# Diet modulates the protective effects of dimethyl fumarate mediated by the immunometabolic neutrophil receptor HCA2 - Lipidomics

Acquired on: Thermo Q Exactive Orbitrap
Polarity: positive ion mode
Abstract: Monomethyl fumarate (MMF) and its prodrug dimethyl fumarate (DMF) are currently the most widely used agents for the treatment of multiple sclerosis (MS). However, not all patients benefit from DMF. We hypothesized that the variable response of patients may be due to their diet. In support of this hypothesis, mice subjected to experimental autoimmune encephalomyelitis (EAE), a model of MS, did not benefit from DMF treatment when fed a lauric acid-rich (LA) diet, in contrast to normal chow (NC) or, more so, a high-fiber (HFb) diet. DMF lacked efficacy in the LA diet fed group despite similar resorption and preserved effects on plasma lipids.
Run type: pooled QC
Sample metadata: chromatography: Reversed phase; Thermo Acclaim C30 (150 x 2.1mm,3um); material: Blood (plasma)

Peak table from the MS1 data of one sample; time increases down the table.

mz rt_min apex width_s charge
790.5344 8.04 1.2e6 15 1
835.5320 8.04 8.8e5 15 1
947.4822 8.04 5.3e5 12 1
745.4770 8.04 4.1e5 13 1
1144.4873 8.04 3.3e5 15 1
764.5223 8.04 3.0e5 15 1
840.6208 8.04 2.5e5 15 -
708.5356 8.04 2.5e5 11 -
760.5846 8.04 2.3e5 22 -
954.5400 8.04 2.1e5 15 -
1212.4734 8.04 1.8e5 17 -
575.5022 8.09 4.9e6 14 1
852.5575 8.09 1.9e6 14 1
857.5166 8.09 1.5e6 14 1
879.4954 8.09 1.0e6 11 1
1015.4690 8.09 3.5e5 8 1
718.5822 8.09 2.5e5 8 -
556.5298 8.09 1.8e5 10 1
1083.4619 8.09 1.8e5 10 -
781.6429 8.12 6.8e5 10 -
507.4012 8.12 5.9e5 12 1
882.5985 8.12 4.5e5 20 1
779.6049 8.12 2.8e5 17 -
892.6266 8.12 2.0e5 20 2
915.1424 8.12 2.0e5 23 2
814.5688 8.12 1.5e5 10 -
844.5838 8.12 1.2e5 18 -
1476.8561 8.18 8.1e5 12 1
1498.8369 8.18 6.3e5 12 1
1493.8818 8.18 4.4e5 12 1
771.9041 8.18 1.2e5 7 -
794.5682 8.20 4.1e6 18 1
839.5530 8.20 2.8e6 13 1
601.5183 8.20 2.0e6 13 1
844.5085 8.20 1.5e6 13 -
866.4905 8.20 1.2e6 13 1
822.5264 8.20 9.2e5 13 1
883.5304 8.20 8.0e5 13 1
607.3899 8.20 7.8e5 11 1
905.5128 8.20 6.1e5 10 1
934.4761 8.20 4.3e5 11 1
629.3722 8.20 3.8e5 9 1
861.5452 8.20 3.0e5 11 -
1002.4626 8.20 3.0e5 11 1
973.5023 8.20 2.6e5 10 1
1070.4530 8.20 1.9e5 9 1
791.6039 8.20 1.8e5 13 1
551.3275 8.20 1.6e5 9 -
1041.4880 8.20 1.4e5 10 1
666.6014 8.20 1.3e5 29 -
691.4859 8.20 1.2e5 9 -
1648.0489 8.20 1.2e5 13 1
786.5990 8.23 1.7e5 8 1
881.5775 8.23 1.2e5 12 -
740.5581 8.26 1.9e6 19 1
816.5888 8.26 8.5e5 14 1
914.5078 8.26 5.2e5 9 1
1197.7565 8.26 4.3e5 8 1
762.5405 8.26 2.8e5 14 1
1050.4838 8.26 2.6e5 9 1
931.4991 8.26 1.8e5 9 -
1213.7331 8.26 1.6e5 8 -
815.6018 8.26 1.4e5 8 -
822.5990 8.26 1.4e5 8 -
1118.4720 8.26 1.3e5 11 -
838.5700 8.26 1.2e5 9 -
829.6782 8.26 1.2e5 12 -
766.5345 8.29 3.4e6 13 1
846.5211 8.29 2.5e6 14 1
1236.8399 8.29 1.9e6 9 1
1192.8018 8.29 9.2e5 11 1
1235.8421 8.29 8.1e5 6 -
834.5245 8.29 7.3e5 11 -
740.5219 8.29 4.8e5 11 -
982.4966 8.29 3.4e5 9 -
794.5092 8.29 3.3e5 12 -
622.4796 8.29 2.1e5 8 -
715.5443 8.29 2.0e5 8 -
837.4954 8.29 1.1e5 8 -
805.6178 8.33 2.4e6 14 -
649.5171 8.33 1.5e6 14 1
827.5978 8.33 8.7e5 9 -
865.5687 8.33 6.5e5 9 1
870.5243 8.33 4.9e5 11 1
2006.3344 8.38 2.9e6 12 -
964.5201 8.38 1.9e6 21 1
1984.3547 8.38 1.2e6 8 -
874.5372 8.38 8.8e5 11 -
844.5206 8.42 4.5e6 13 1
1562.1084 8.42 2.6e6 12 1
1610.1090 8.42 2.3e6 16 1
847.5983 8.42 2.2e6 10 1
793.5415 8.42 2.1e6 18 -
766.5715 8.42 1.5e6 18 1
913.5233 8.42 1.5e6 18 1
741.5294 8.42 1.3e6 16 1
1550.1046 8.42 1.1e6 10 -
1623.1092 8.42 1.1e6 10 2
886.5059 8.42 1.1e6 18 1
852.5565 8.42 1.1e6 15 -
1680.0976 8.42 9.3e5 12 -
817.5549 8.42 8.1e5 12 2
1507.1135 8.42 7.2e5 24 -
1032.5097 8.42 6.9e5 21 -
1247.8185 8.42 6.6e5 10 2
1481.1039 8.42 6.4e5 10 -
1231.3294 8.46 4.9e6 10 2
1179.8319 8.46 4.8e6 10 2
1634.6122 8.46 4.6e6 10 1
1428.1203 8.46 3.4e6 13 1
1702.0940 8.46 3.4e6 13 1
1588.1238 8.46 2.9e6 16 1
1599.1047 8.46 2.9e6 13 1
1582.6135 8.46 2.8e6 10 2
1617.6100 8.46 2.7e6 10 1
1531.6172 8.46 2.4e6 10 -
1406.1384 8.46 2.3e6 10 1
1213.8260 8.46 2.2e6 10 2
1265.8234 8.46 1.9e6 10 1
1128.3319 8.46 1.9e6 10 2
1618.1078 8.46 1.6e6 10 -
1658.1135 8.46 1.6e6 10 1
1987.3960 8.46 1.6e6 10 -
685.5610 8.46 1.6e6 13 1
829.0493 8.46 1.6e6 13 -
1651.0934 8.46 1.5e6 10 1
1266.3282 8.46 1.5e6 10 2
1668.0995 8.46 1.4e6 10 2
1565.6109 8.46 1.4e6 10 -
1647.6175 8.46 1.3e6 13 -
1220.3395 8.46 1.2e6 10 2
666.4818 8.46 1.1e6 13 -
1573.6235 8.46 1.1e6 10 -
1598.1148 8.46 1.1e6 10 -
1571.6183 8.46 1.1e6 10 -
1625.1216 8.46 9.9e5 10 -
769.4776 8.46 9.0e5 18 1
1576.1222 8.46 8.3e5 10 1
1595.6161 8.46 7.4e5 10 -
781.6446 8.46 7.3e5 10 -
790.5741 8.46 6.7e5 21 -
1693.0850 8.46 5.9e5 10 -
1151.5717 8.46 5.0e5 13 -
1459.1154 8.46 3.4e5 20 -
776.5762 8.49 3.0e6 13 1
1513.0919 8.49 2.1e6 10 -
1244.3391 8.49 1.9e6 11 2
777.0503 8.49 1.2e6 13 2
716.5548 8.49 1.1e6 18 -
1162.3276 8.49 1.1e6 10 2
865.6193 8.49 1.0e6 18 1
1299.8154 8.49 8.0e5 10 -
910.5492 8.49 7.9e5 18 1
1282.8152 8.49 7.5e5 10 -
1677.0965 8.49 7.4e5 13 1
2000.4017 8.49 7.1e5 13 -
1222.3274 8.49 6.4e5 13 -
1173.5464 8.49 5.8e5 15 -
862.5389 8.49 4.0e5 16 -
1557.1275 8.54 2.0e6 16 1
1535.0745 8.54 1.8e6 11 -
1604.0869 8.54 1.4e6 15 1
1728.1079 8.54 8.4e5 10 -
815.5506 8.59 3.4e6 11 1
922.5504 8.59 2.8e6 19 1
1463.1925 8.59 2.8e6 11 1
802.5931 8.59 1.6e6 15 1
1441.2101 8.59 1.3e6 11 -
1686.1431 8.59 1.2e6 13 1
870.5433 8.59 1.1e6 14 1
798.5259 8.59 1.1e6 11 -
1198.3712 8.59 1.0e6 8 -
1537.1608 8.59 9.0e5 13 -
1210.3754 8.59 9.0e5 8 -
1666.1636 8.59 7.6e5 11 -
842.4909 8.59 5.5e5 11 -
891.6325 8.59 4.4e5 11 -
1592.2056 8.63 4.0e6 11 1
522.5960 8.63 3.7e6 14 1
720.6340 8.63 9.7e5 11 -
1400.8247 8.63 9.6e5 11 1
820.5054 8.63 9.5e5 11 1
828.6103 8.68 4.8e6 11 -
1492.1729 8.68 3.8e6 11 1
759.6197 8.68 2.5e6 11 -
814.5691 8.68 1.3e6 11 -
826.5953 8.68 7.6e5 14 -
796.5076 8.68 6.8e5 11 1
822.5210 8.72 4.3e6 12 -
841.5670 8.72 3.4e6 11 1
764.5195 8.78 4.3e6 12 -
739.5970 8.78 4.2e6 14 1
1654.0942 8.78 2.9e6 17 1
1610.1069 8.78 2.4e6 40 1
1561.0960 8.78 2.3e6 17 -
1170.3186 8.78 2.3e6 13 -
794.5639 8.78 1.8e6 25 -
1464.0947 8.78 1.7e6 12 -
1488.0895 8.78 1.3e6 16 -
797.5859 8.78 6.9e5 22 -
